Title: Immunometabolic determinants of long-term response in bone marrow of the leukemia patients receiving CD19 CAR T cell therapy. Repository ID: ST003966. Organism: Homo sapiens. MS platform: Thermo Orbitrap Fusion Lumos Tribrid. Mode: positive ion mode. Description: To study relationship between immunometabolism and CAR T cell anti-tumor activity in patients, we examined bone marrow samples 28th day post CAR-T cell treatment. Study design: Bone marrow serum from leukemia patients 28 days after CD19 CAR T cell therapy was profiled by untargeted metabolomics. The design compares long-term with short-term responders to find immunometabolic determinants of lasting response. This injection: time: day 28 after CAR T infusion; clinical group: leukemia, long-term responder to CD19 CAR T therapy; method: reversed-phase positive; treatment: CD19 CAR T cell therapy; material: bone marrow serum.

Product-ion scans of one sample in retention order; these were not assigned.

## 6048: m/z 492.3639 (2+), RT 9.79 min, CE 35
89.0596, 1000; 145.1222, 422; 101.0959, 224
133.0858, 206; 103.0752, 203; 203.1640, 186
147.1015, 178; 159.1378, 152; 131.1065, 128
189.1485, 127; 191.1277, 114; 101.0596, 101
87.0439, 93; 205.1433, 85; 87.0803, 85
83.0854, 67; 117.0909, 57; 178.2887, 56
161.1171, 50; 177.1121, 45; 484.3508, 40
483.8502, 38

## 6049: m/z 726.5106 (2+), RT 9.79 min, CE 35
726.5099, 1000; 133.0854, 792; 145.1218, 715
189.1481, 297; 177.1117, 267; 147.1011, 255
191.1274, 246; 203.1636, 242; 131.1062, 231
101.0956, 223; 103.0749, 219; 159.1375, 188
101.0593, 169; 117.0905, 141; 249.6848, 130
278.7056, 117; 129.0905, 103; 205.1428, 100
149.6201, 99; 149.6097, 98; 235.1537, 92
256.6927, 92

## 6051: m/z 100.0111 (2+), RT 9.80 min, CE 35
55.0540, 1000; 43.0177, 692; 178.2915, 664
58.0285, 357; 72.0441, 333; 44.0129, 327
58.0649, 310; 72.0805, 307; 55.0176, 229
82.0649, 223; 77.0416, 218; 83.0853, 196
44.0493, 163; 42.0337, 149; 93.0363, 136
68.9944, 135; 95.7277, 123; 174.7778, 118
48.8155, 109; 78.2204, 108; 44.0211, 104
175.9934, 103

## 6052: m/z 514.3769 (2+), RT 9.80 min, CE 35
89.0594, 1000; 159.1378, 440; 133.0857, 371
103.0751, 308; 145.1221, 226; 147.1014, 214
203.1640, 164; 191.1276, 153; 101.0958, 143
87.0438, 140; 101.0594, 132; 131.1064, 110
177.1120, 103; 87.0802, 88; 205.1433, 74
83.0853, 69; 189.1486, 69; 117.0908, 66
115.1114, 58; 217.1799, 55; 256.6934, 54
505.8639, 53

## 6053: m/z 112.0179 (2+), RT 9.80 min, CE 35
88.5029, 1000; 116.9615, 730; 100.0108, 401
42.0337, 289; 97.5081, 222; 134.9720, 175
75.9351, 135; 157.9880, 69; 89.0045, 46
58.9324, 35; 93.9456, 33; 85.9432, 26
79.4974, 25; 100.5125, 24

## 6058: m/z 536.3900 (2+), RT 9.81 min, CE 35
89.0595, 1000; 133.0857, 536; 159.1378, 518
103.0752, 441; 147.1014, 223; 191.1277, 198
101.0595, 162; 87.0439, 152; 145.1222, 141
177.1121, 139; 101.0959, 114; 184.0733, 113
203.1642, 111; 115.1115, 109; 131.1065, 101
87.0802, 88; 527.8776, 83; 217.1801, 81
205.1435, 81; 536.3823, 71; 117.0908, 71
263.7014, 65

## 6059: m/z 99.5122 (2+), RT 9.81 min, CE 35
60.0442, 1000; 43.0177, 576; 59.0601, 291
178.2876, 159; 42.0337, 108; 55.0540, 101
72.0805, 52; 44.0130, 31; 58.0286, 28
72.0443, 27; 58.0650, 25; 59.0310, 25
77.0415, 24; 44.0494, 23

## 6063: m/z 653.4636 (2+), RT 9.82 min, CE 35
89.0593, 1000; 133.0854, 894; 159.1374, 759
653.4615, 577; 178.2836, 373; 103.0749, 365
147.1010, 313; 178.2937, 269; 177.1116, 263
191.1272, 247; 145.1218, 226; 203.1632, 210
101.0592, 179; 131.1062, 178; 101.0958, 131
205.1427, 127; 285.7137, 127; 115.1112, 126
129.0905, 115; 235.1536, 108; 645.4509, 107
256.6920, 89

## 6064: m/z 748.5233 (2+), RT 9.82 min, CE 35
748.5216, 1000; 133.0853, 752; 159.1374, 399
145.1217, 322; 103.0749, 250; 177.1115, 247
147.1010, 221; 178.2903, 213; 203.1635, 200
191.1271, 199; 101.0592, 168; 131.1062, 128
189.1480, 114; 184.0727, 110; 101.0956, 106
129.0904, 89; 235.1534, 80; 256.6920, 75
117.0905, 74; 205.1430, 74; 249.6846, 65
740.0088, 61

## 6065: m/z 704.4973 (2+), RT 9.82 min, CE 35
133.0854, 1000; 704.4963, 989; 145.1218, 960
189.1481, 449; 147.1012, 398; 184.0728, 377
191.1273, 369; 203.1637, 344; 177.1117, 339
103.0749, 324; 131.1062, 307; 101.0957, 276
159.1375, 262; 101.0593, 236; 117.0906, 202
249.6849, 153; 205.1427, 144; 256.6931, 135
271.6978, 129; 129.0904, 120; 235.1537, 114
178.2902, 111

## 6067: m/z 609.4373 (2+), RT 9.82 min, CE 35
89.0593, 1000; 133.0854, 553; 145.1219, 440
149.6124, 432; 149.6228, 338; 159.1374, 298
149.6022, 271; 103.0750, 263; 203.1632, 228
147.1011, 219; 191.1273, 204; 177.1119, 191
149.6324, 178; 131.1064, 137; 101.0595, 126
87.0438, 123; 189.1480, 120; 149.5934, 119
178.2873, 118; 101.0957, 107; 149.6414, 92
149.5839, 92

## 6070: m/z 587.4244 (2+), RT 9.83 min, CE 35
89.0593, 1000; 145.1218, 543; 133.0854, 437
103.0749, 254; 147.1011, 250; 159.1375, 246
189.1479, 240; 203.1635, 239; 191.1272, 217
101.0957, 211; 131.1062, 181; 101.0593, 132
177.1117, 124; 87.0437, 122; 205.1430, 99
117.0906, 92; 249.6849, 83; 256.6924, 71
570.4261, 69; 87.0800, 66; 161.1165, 59
175.1324, 58

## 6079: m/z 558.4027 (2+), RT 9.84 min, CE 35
89.0594, 1000; 133.0855, 626; 103.0750, 358
159.1375, 269; 147.1012, 225; 498.1572, 206
101.0593, 202; 87.0437, 191; 497.1591, 172
178.2863, 172; 173.1532, 160; 177.1117, 144
115.1114, 128; 191.1272, 128; 558.3976, 125
145.1220, 110; 117.0906, 99; 205.1430, 98
101.0957, 86; 87.0801, 79; 131.1063, 72
217.1795, 64

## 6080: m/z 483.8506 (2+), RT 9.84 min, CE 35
89.0594, 1000; 159.1375, 377; 133.0855, 340
103.0750, 329; 147.1012, 213; 145.1220, 188
104.1066, 160; 101.0957, 157; 101.0594, 153
203.1637, 147; 87.0438, 135; 191.1274, 115
131.1062, 114; 87.0802, 98; 177.1117, 92
149.6181, 87; 149.6077, 86; 83.0852, 82
205.1429, 78; 149.6281, 58; 149.5978, 56
115.1113, 55

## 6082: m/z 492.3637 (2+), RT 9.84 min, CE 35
89.0594, 1000; 159.1377, 571; 103.0751, 413
133.0856, 399; 147.1014, 257; 145.1221, 256
101.0958, 184; 203.1639, 179; 191.1276, 169
101.0594, 154; 87.0438, 133; 131.1064, 130
87.0802, 124; 205.1433, 110; 177.1120, 107
178.2908, 92; 115.1115, 81; 161.1171, 78
83.0852, 78; 484.3520, 70; 217.1797, 64
189.1485, 60

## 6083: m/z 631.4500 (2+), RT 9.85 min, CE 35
89.0593, 1000; 133.0854, 780; 159.1374, 570
631.4474, 389; 103.0749, 345; 178.2924, 336
147.1011, 292; 145.1217, 270; 191.1272, 244
177.1115, 235; 101.0593, 189; 87.0437, 175
203.1635, 174; 101.0956, 146; 178.2827, 145
131.1061, 143; 205.1427, 124; 129.0905, 112
115.1113, 108; 117.0904, 107; 235.1544, 105
622.9374, 94

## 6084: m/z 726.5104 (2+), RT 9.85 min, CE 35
726.5096, 1000; 133.0854, 951; 159.1375, 545
145.1218, 401; 103.0749, 310; 177.1117, 306
203.1637, 285; 191.1273, 284; 147.1011, 281
178.2899, 221; 131.1062, 219; 101.0592, 196
101.0957, 182; 189.1480, 151; 117.0906, 137
129.0904, 121; 205.1429, 112; 717.9979, 106
256.6931, 103; 161.1167, 81; 278.7059, 77
235.1540, 74

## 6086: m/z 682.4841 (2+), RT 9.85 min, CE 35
133.0854, 1000; 145.1218, 983; 682.4818, 811
189.1480, 459; 147.1010, 429; 191.1272, 377
203.1634, 344; 177.1116, 315; 103.0749, 298
101.0956, 295; 131.1061, 287; 159.1374, 272
278.7054, 256; 101.0592, 233; 149.6180, 211
249.6845, 210; 149.6077, 203; 117.0905, 179
256.6928, 156; 129.0905, 146; 149.6280, 135
235.1534, 134

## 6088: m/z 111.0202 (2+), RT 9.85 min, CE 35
88.5029, 1000; 116.9617, 967; 100.0109, 918
134.9722, 528; 42.0337, 446; 97.5082, 426
157.9882, 248; 75.9351, 182; 58.9324, 54
93.9456, 53; 91.0055, 40; 79.4975, 36
115.9638, 31; 85.9433, 30; 117.9695, 26
102.9459, 23; 97.0093, 21

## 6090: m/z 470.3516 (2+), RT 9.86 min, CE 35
89.0594, 1000; 145.1219, 368; 103.0750, 311
159.1375, 304; 133.0855, 238; 203.1636, 229
147.1011, 210; 101.0957, 207; 131.1062, 130
191.1274, 126; 205.1429, 105; 101.0593, 100
87.0801, 98; 87.0437, 97; 189.1481, 96
83.0852, 88; 161.1166, 70; 184.0731, 68
117.0906, 67; 178.2841, 63; 104.1066, 63
129.0906, 52

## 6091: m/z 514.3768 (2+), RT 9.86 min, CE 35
89.0594, 1000; 133.0856, 524; 159.1377, 466
103.0751, 408; 147.1013, 248; 101.0594, 172
87.0438, 164; 191.1277, 157; 115.1114, 147
101.0958, 146; 177.1122, 136; 145.1220, 125
173.1534, 111; 131.1063, 110; 178.2917, 99
87.0802, 95; 205.1433, 92; 217.1799, 85
203.1640, 81; 736.5068, 80; 117.0907, 77
161.1171, 74

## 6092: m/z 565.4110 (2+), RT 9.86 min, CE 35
89.0594, 1000; 145.1218, 508; 133.0854, 272
103.0749, 203; 101.0957, 199; 147.1011, 186
203.1636, 181; 131.1062, 174; 189.1480, 167
159.1375, 148; 191.1272, 148; 87.0437, 122
101.0593, 104; 87.0801, 85; 205.1427, 73
256.6926, 67; 149.6148, 67; 556.8968, 66
177.1116, 64; 83.0852, 59; 149.6044, 52
278.7058, 52

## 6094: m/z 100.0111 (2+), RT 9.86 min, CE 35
43.0177, 1000; 55.0540, 957; 72.0805, 404
58.0285, 330; 55.0176, 295; 44.0129, 289
72.0441, 222; 44.0493, 216; 42.0337, 214
83.0854, 206; 56.0492, 196; 82.0284, 151
69.0335, 145; 75.0257, 144; 77.0413, 144
88.2152, 136; 82.0649, 135; 61.0101, 133
57.0446, 127; 41.0385, 121; 44.0211, 120
173.9082, 120

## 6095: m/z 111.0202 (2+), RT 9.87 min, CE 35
88.5028, 1000; 116.9615, 726; 100.0108, 404
42.0336, 281; 97.5081, 232; 134.9720, 169
75.9351, 144; 157.9879, 67; 89.0045, 42
58.9324, 39; 93.9456, 33; 178.2894, 31
100.5125, 28; 79.4974, 25; 85.9432, 25

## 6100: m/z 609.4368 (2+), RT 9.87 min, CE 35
89.0593, 1000; 133.0854, 764; 159.1374, 635
103.0749, 340; 609.4338, 326; 147.1011, 258
178.2930, 251; 191.1273, 233; 145.1218, 230
177.1116, 227; 203.1634, 200; 178.2831, 190
101.0593, 162; 87.0437, 156; 131.1061, 138
115.1112, 129; 101.0957, 114; 205.1430, 104
217.1792, 99; 129.0906, 93; 256.6926, 92
984.6658, 89

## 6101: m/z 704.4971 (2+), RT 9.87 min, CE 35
704.4956, 1000; 133.0853, 895; 159.1374, 666
103.0749, 433; 145.1218, 427; 177.1116, 383
147.1010, 346; 203.1634, 333; 131.1062, 273
191.1271, 271; 184.0728, 259; 101.0593, 242
101.0956, 228; 189.1479, 148; 129.0905, 125
278.7055, 125; 117.0905, 119; 205.1427, 116
235.1531, 111; 256.6922, 107; 271.6971, 104
307.7271, 99

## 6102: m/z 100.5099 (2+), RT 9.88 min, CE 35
60.0441, 1000; 43.0177, 545; 59.0601, 305
55.0540, 134; 42.0337, 122; 178.2931, 96
178.2832, 84; 72.0804, 48; 44.0129, 33
55.0177, 30; 58.0285, 29

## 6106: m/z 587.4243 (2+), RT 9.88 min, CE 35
89.0593, 1000; 159.1374, 750; 133.0853, 685
145.1218, 371; 103.0748, 344; 147.1010, 342
203.1634, 307; 177.1115, 285; 191.1271, 277
587.4225, 214; 101.0592, 207; 131.1061, 181
205.1428, 158; 87.0436, 153; 101.0956, 142
117.0905, 116; 189.1480, 116; 256.6927, 115
234.6796, 96; 87.0800, 93; 115.1112, 92
263.7002, 91

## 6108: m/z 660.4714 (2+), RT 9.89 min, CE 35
89.0593, 1000; 145.1218, 574; 133.0854, 452
660.4681, 295; 147.1010, 231; 189.1479, 220
191.1274, 205; 103.0749, 199; 203.1636, 174
131.1061, 165; 101.0956, 162; 101.0593, 148
177.1117, 139; 159.1374, 139; 205.1428, 96
117.0906, 81; 256.6925, 75; 129.0905, 71
235.1536, 69; 278.7057, 64; 249.6848, 61
161.1169, 55

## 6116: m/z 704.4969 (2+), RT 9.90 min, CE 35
133.0854, 1000; 159.1374, 593; 103.0749, 460
184.0727, 412; 147.1010, 407; 149.6146, 341
177.1115, 330; 145.1218, 274; 203.1635, 266
191.1272, 258; 149.6245, 253; 149.6047, 252
101.0593, 240; 131.1061, 212; 705.9990, 188
117.0904, 167; 149.5951, 141; 134.0887, 139
149.6341, 126; 160.1406, 126; 101.0956, 125
129.0905, 120

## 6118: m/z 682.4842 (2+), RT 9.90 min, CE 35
133.0854, 1000; 682.4827, 747; 145.1217, 607
159.1374, 605; 103.0749, 374; 147.1010, 370
203.1633, 365; 177.1116, 333; 191.1273, 302
101.0592, 267; 131.1062, 263; 189.1478, 218
205.1427, 180; 101.0956, 177; 674.4721, 157
129.0905, 153; 178.2932, 148; 178.2832, 135
256.6928, 124; 161.1165, 123; 235.1536, 123
673.9685, 114

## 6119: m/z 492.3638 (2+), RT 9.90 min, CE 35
89.0594, 1000; 133.0854, 500; 159.1375, 495
103.0750, 493; 147.1011, 296; 101.0594, 215
87.0437, 186; 191.1275, 180; 115.1113, 172
173.1531, 169; 101.0956, 145; 177.1117, 141
205.1429, 125; 178.2846, 116; 87.0801, 109
161.1169, 100; 474.1566, 98; 117.0906, 94
145.1220, 91; 217.1795, 88; 692.4775, 85
131.1062, 85

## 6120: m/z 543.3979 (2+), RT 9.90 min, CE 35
89.0594, 1000; 145.1220, 470; 103.0750, 254
133.0856, 246; 203.1639, 207; 147.1013, 189
101.0958, 185; 159.1376, 172; 191.1275, 146
189.1483, 131; 131.1063, 130; 87.0438, 124
101.0594, 124; 205.1432, 99; 87.0801, 87
184.0732, 82; 534.8848, 77; 178.2891, 69
526.4033, 64; 117.0907, 63; 83.0852, 62
256.6931, 59

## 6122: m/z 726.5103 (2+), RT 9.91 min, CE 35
726.5108, 1000; 133.0855, 717; 159.1376, 496
103.0750, 351; 177.1119, 280; 147.1013, 271
101.0593, 210; 191.1275, 192; 145.1220, 188
149.6179, 164; 149.6076, 158; 203.1638, 115
149.6276, 99; 131.1063, 97; 149.5977, 94
115.1114, 91; 117.0906, 89; 205.1433, 85
235.1538, 84; 129.0907, 83; 101.0957, 82
217.1798, 77

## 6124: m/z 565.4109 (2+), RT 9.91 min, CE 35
89.0594, 1000; 159.1378, 405; 133.0857, 383
103.0751, 278; 145.1222, 243; 147.1014, 211
203.1640, 192; 191.1277, 171; 101.0594, 154
101.0959, 143; 87.0438, 136; 131.1064, 133
177.1120, 88; 87.0802, 87; 178.2882, 80
205.1432, 75; 83.0853, 72; 556.8994, 67
189.1485, 62; 117.0907, 62; 565.4121, 59
161.1171, 56

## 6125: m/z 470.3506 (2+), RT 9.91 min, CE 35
89.0595, 1000; 103.0751, 595; 159.1378, 588
133.0857, 389; 147.1014, 306; 101.0595, 213
145.1221, 168; 101.0958, 162; 191.1278, 159
87.0802, 136; 205.1433, 135; 115.1115, 126
178.2848, 121; 87.0438, 117; 161.1170, 103
217.1800, 102; 203.1640, 99; 131.1064, 98
173.1534, 78; 177.1123, 72; 117.0907, 71
83.0854, 54

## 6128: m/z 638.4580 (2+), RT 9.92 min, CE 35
89.0593, 1000; 145.1218, 546; 133.0854, 423
147.1010, 243; 189.1479, 215; 638.4559, 215
103.0749, 189; 203.1635, 184; 101.0956, 176
191.1273, 166; 131.1062, 165; 159.1374, 144
149.6125, 137; 101.0593, 133; 256.6925, 129
205.1429, 125; 177.1116, 115; 87.0437, 106
149.6228, 100; 117.0905, 92; 149.6022, 91
629.9432, 73

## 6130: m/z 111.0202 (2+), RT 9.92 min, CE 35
88.5030, 1000; 116.9617, 974; 100.0109, 930
134.9723, 506; 97.5082, 425; 42.0337, 419
157.9883, 260; 75.9351, 175; 58.9324, 53
178.2903, 50; 93.9456, 48; 79.4975, 34
91.0055, 32; 115.9638, 29; 117.9695, 26
85.9433, 23; 109.0161, 22

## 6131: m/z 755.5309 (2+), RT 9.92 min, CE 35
755.5336, 1000; 133.0855, 603; 145.1220, 574
189.1482, 243; 184.0732, 239; 177.1119, 225
147.1012, 215; 203.1639, 203; 131.1063, 188
103.0750, 181; 101.0957, 180; 191.1275, 178
159.1376, 170; 101.0594, 152; 178.2898, 145
117.0906, 104; 249.1693, 83; 129.0906, 80
205.1432, 75; 278.7066, 67; 249.6857, 65
161.1171, 60

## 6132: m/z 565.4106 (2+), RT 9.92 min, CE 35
89.0593, 1000; 159.1375, 460; 133.0854, 436
103.0749, 393; 145.1219, 265; 101.0957, 203
203.1636, 164; 147.1011, 162; 101.0593, 162
87.0437, 157; 131.1062, 146; 177.1116, 117
191.1272, 115; 134.0888, 100; 178.2899, 98
160.1407, 95; 129.0906, 91; 189.1484, 91
205.1430, 91; 90.0628, 86; 83.0851, 78
117.0907, 76

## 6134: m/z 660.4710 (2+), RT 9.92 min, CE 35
89.0593, 1000; 133.0854, 607; 145.1217, 363
149.6147, 348; 159.1374, 271; 191.1271, 269
149.6045, 251; 149.6251, 235; 203.1634, 230
103.0749, 219; 147.1010, 199; 177.1116, 168
101.0592, 144; 149.5947, 138; 101.0956, 136
131.1061, 131; 235.1530, 114; 149.6337, 107
189.1482, 101; 117.0906, 98; 90.0627, 98
178.2871, 89

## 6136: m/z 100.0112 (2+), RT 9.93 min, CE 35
55.0540, 1000; 43.0177, 657; 72.0805, 513
178.2916, 314; 44.0129, 260; 72.0441, 246
42.0336, 229; 77.0415, 204; 44.0493, 191
83.0853, 187; 41.0385, 177; 58.0649, 163
55.0177, 162; 58.0286, 147; 82.0648, 145
56.0493, 123; 50.7260, 121; 57.0445, 104
68.9944, 92; 115.7511, 84; 69.0331, 84
78.4068, 82

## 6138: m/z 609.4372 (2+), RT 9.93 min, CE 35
89.0593, 1000; 133.0854, 832; 159.1374, 619
103.0749, 396; 178.2859, 377; 609.4345, 338
147.1010, 335; 191.1271, 279; 173.1529, 228
101.0592, 226; 115.1113, 211; 177.1114, 204
87.0437, 190; 145.1220, 162; 129.0905, 126
235.1529, 108; 205.1427, 103; 117.0907, 102
1028.6925, 101; 131.1063, 94; 101.0958, 94
927.6211, 88

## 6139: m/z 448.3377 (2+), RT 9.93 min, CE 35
89.0595, 1000; 159.1378, 572; 103.0751, 521
147.1014, 309; 133.0857, 248; 101.0958, 208
145.1222, 199; 101.0594, 182; 205.1432, 151
203.1642, 142; 178.2920, 140; 87.0802, 126
87.0438, 119; 191.1277, 114; 131.1064, 111
161.1171, 95; 97.0645, 82; 115.1115, 81
217.1801, 76; 83.0853, 74; 117.0907, 66
189.1485, 62

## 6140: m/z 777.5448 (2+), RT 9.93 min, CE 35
777.5529, 1000; 133.0853, 884; 159.1374, 472
184.0728, 384; 103.0749, 372; 145.1218, 354
147.1010, 317; 203.1635, 317; 177.1116, 314
191.1272, 269; 101.0592, 212; 149.6162, 208
131.1061, 196; 149.6057, 175; 101.0956, 156
235.1532, 135; 149.6262, 124; 189.1479, 98
117.0905, 92; 271.6978, 92; 205.1431, 91
278.7058, 90

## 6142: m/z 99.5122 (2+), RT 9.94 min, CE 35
60.0441, 1000; 43.0177, 576; 59.0601, 335
55.0540, 144; 42.0336, 124; 178.2913, 107
72.0805, 56; 77.0415, 33; 44.0493, 31
44.0129, 28; 101.0708, 26; 72.0442, 26
58.0285, 23

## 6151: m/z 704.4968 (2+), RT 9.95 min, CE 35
133.0854, 1000; 704.4943, 756; 184.0728, 621
159.1373, 502; 103.0749, 425; 147.1010, 378
178.2869, 343; 177.1116, 265; 191.1273, 263
101.0593, 235; 131.1061, 149; 203.1633, 135
205.1427, 125; 145.1217, 121; 173.1531, 118
115.1112, 116; 129.0905, 110; 235.1536, 106
117.0905, 105; 161.1166, 104; 249.1688, 102
217.1789, 97

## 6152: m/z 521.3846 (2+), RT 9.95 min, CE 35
89.0595, 1000; 145.1221, 484; 103.0752, 269
159.1378, 247; 203.1639, 242; 101.0959, 239
147.1014, 215; 133.0857, 213; 184.0732, 156
191.1276, 148; 131.1065, 143; 189.1483, 132
101.0595, 130; 205.1431, 115; 87.0439, 103
87.0803, 99; 83.0854, 83; 512.8706, 80
104.1068, 73; 117.0908, 69; 161.1169, 62
149.6126, 55

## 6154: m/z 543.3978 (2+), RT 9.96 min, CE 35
89.0594, 1000; 159.1377, 485; 133.0857, 438
103.0751, 416; 145.1221, 276; 147.1013, 255
203.1640, 221; 101.0958, 189; 101.0594, 173
191.1277, 171; 131.1064, 149; 87.0438, 141
178.2854, 129; 177.1120, 106; 87.0802, 102
205.1432, 96; 115.1115, 87; 184.0731, 81
750.5218, 78; 189.1482, 77; 117.0908, 66
161.1170, 64

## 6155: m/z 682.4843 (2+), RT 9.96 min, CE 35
133.0854, 1000; 159.1374, 802; 682.4819, 795
103.0749, 467; 147.1011, 389; 177.1116, 373
191.1273, 323; 101.0593, 276; 145.1217, 271
203.1635, 240; 101.0956, 158; 131.1062, 139
117.0905, 137; 673.9683, 120; 115.1112, 115
205.1429, 115; 674.4689, 110; 173.1532, 100
235.1538, 98; 1028.6923, 90; 129.0905, 88
161.1171, 85

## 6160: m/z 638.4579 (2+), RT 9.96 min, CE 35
89.0593, 1000; 133.0853, 621; 159.1373, 511
178.2892, 435; 145.1217, 404; 103.0749, 381
203.1634, 301; 147.1010, 290; 191.1272, 277
638.4550, 251; 131.1061, 203; 87.0437, 187
177.1116, 169; 205.1425, 149; 101.0592, 145
101.0956, 143; 189.1480, 133; 256.6925, 114
896.6110, 98; 629.9410, 89; 117.0908, 81
630.4442, 71

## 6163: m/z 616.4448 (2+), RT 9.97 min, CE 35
89.0593, 1000; 145.1218, 549; 133.0854, 428
203.1636, 263; 159.1374, 252; 103.0749, 237
191.1272, 233; 147.1010, 232; 189.1480, 214
616.4420, 202; 131.1062, 197; 101.0956, 191
178.2916, 186; 177.1117, 150; 101.0593, 141
87.0437, 140; 608.4324, 129; 205.1428, 112
256.6925, 93; 278.7058, 91; 607.9280, 90
285.7136, 84

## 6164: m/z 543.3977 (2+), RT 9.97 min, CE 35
184.0732, 1000; 89.0594, 617; 159.1377, 304
103.0750, 267; 133.0856, 199; 145.1221, 147
147.1014, 147; 178.2929, 140; 191.1277, 117
101.0594, 111; 87.0438, 100; 178.2830, 96
101.0959, 93; 205.1432, 88; 177.1119, 83
86.0961, 79; 160.1412, 77; 203.1640, 70
131.1064, 62; 87.0802, 61; 104.1067, 57
90.0628, 54

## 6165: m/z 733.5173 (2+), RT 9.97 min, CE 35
133.0854, 1000; 733.5198, 695; 145.1218, 666
147.1010, 460; 184.0728, 449; 159.1374, 441
177.1117, 371; 103.0749, 366; 203.1636, 354
191.1273, 331; 101.0593, 276; 101.0956, 257
131.1062, 246; 189.1481, 232; 149.6158, 182
117.0905, 175; 205.1426, 155; 149.6056, 148
129.0905, 131; 256.6925, 120; 725.0034, 119
149.6258, 115

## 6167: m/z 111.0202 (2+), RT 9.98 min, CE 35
88.5028, 1000; 116.9615, 997; 100.0107, 911
134.9719, 537; 42.0336, 443; 97.5080, 396
157.9879, 288; 75.9350, 182; 58.9324, 55
93.9455, 48; 79.4973, 46; 178.2863, 43
91.0053, 33; 85.9432, 31; 115.9636, 31
117.9692, 29; 97.0091, 23; 100.5125, 21

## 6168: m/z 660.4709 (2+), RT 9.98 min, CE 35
89.0593, 1000; 133.0854, 769; 159.1373, 579
660.4678, 391; 103.0749, 343; 147.1010, 318
178.2912, 287; 191.1270, 253; 145.1217, 203
101.0592, 195; 177.1115, 179; 203.1636, 179
205.1428, 140; 131.1062, 135; 101.0956, 129
217.1793, 109; 129.0906, 92; 652.4581, 92
161.1165, 88; 173.1532, 87; 178.2815, 87
115.1112, 87

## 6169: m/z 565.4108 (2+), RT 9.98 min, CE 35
89.0594, 1000; 133.0854, 520; 159.1375, 475
103.0749, 404; 147.1012, 249; 101.0594, 217
173.1531, 176; 191.1272, 169; 87.0437, 163
115.1113, 156; 177.1116, 154; 145.1218, 135
565.4092, 130; 101.0957, 120; 205.1429, 118
203.1637, 103; 87.0802, 93; 838.5727, 91
131.1062, 86; 556.8969, 85; 217.1795, 83
161.1169, 78

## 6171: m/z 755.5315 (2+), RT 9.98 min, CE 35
755.5336, 1000; 133.0855, 708; 159.1376, 491
184.0731, 296; 103.0750, 270; 145.1219, 261
147.1013, 240; 177.1120, 232; 203.1639, 208
191.1275, 181; 101.0594, 173; 149.6145, 143
131.1063, 141; 101.0957, 109; 149.6045, 102
117.0907, 102; 205.1432, 92; 149.6251, 91
129.0906, 87; 278.7061, 74; 747.0194, 70
189.1483, 70

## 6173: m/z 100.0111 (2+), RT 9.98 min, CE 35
55.0540, 1000; 43.0176, 731; 72.0804, 422
178.2836, 348; 72.0441, 283; 178.2936, 281
44.0129, 269; 83.0852, 254; 58.0285, 229
44.0493, 200; 77.0415, 197; 82.0649, 174
55.0177, 172; 42.0337, 170; 58.0649, 169
83.0125, 159; 75.0257, 114; 41.0385, 109
70.0650, 106; 44.0210, 106; 59.0489, 96
184.0238, 94

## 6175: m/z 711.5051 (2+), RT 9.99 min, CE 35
133.0854, 1000; 145.1218, 899; 711.5043, 878
191.1272, 464; 147.1010, 447; 189.1480, 429
203.1636, 411; 103.0749, 386; 159.1374, 355
101.0956, 334; 131.1062, 326; 177.1117, 322
101.0593, 283; 205.1429, 199; 129.0905, 177
249.6848, 157; 117.0905, 148; 278.7055, 136
256.6927, 125; 235.1535, 123; 175.1323, 120
178.2892, 115

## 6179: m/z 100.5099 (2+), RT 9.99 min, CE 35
60.0441, 1000; 43.0177, 593; 59.0601, 429
55.0540, 164; 178.2875, 155; 42.0336, 148
72.0805, 65; 56.0492, 42; 44.0129, 32
58.0649, 31; 72.0442, 29; 55.0176, 26
44.0494, 24; 58.0285, 24; 83.0854, 21
77.0416, 20

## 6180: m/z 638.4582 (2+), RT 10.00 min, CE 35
89.0593, 1000; 133.0854, 661; 159.1374, 607
178.2909, 591; 103.0749, 374; 147.1009, 344
191.1273, 293; 87.0436, 247; 101.0593, 239
145.1219, 173; 178.2812, 157; 203.1636, 154
131.1062, 146; 205.1430, 133; 286.2165, 133
129.0906, 107; 134.0889, 105; 177.1117, 105
101.0957, 105; 160.1407, 105; 1275.0924, 104
399.8706, 103

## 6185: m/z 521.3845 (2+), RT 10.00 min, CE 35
89.0594, 1000; 159.1378, 678; 103.0751, 496
133.0857, 387; 145.1221, 309; 147.1014, 288
203.1640, 225; 191.1276, 187; 131.1064, 177
101.0958, 177; 101.0594, 174; 184.0733, 163
87.0802, 128; 205.1433, 124; 87.0438, 121
115.1114, 110; 178.2910, 103; 512.8729, 91
217.1799, 82; 161.1170, 82; 83.0853, 77
177.1120, 76
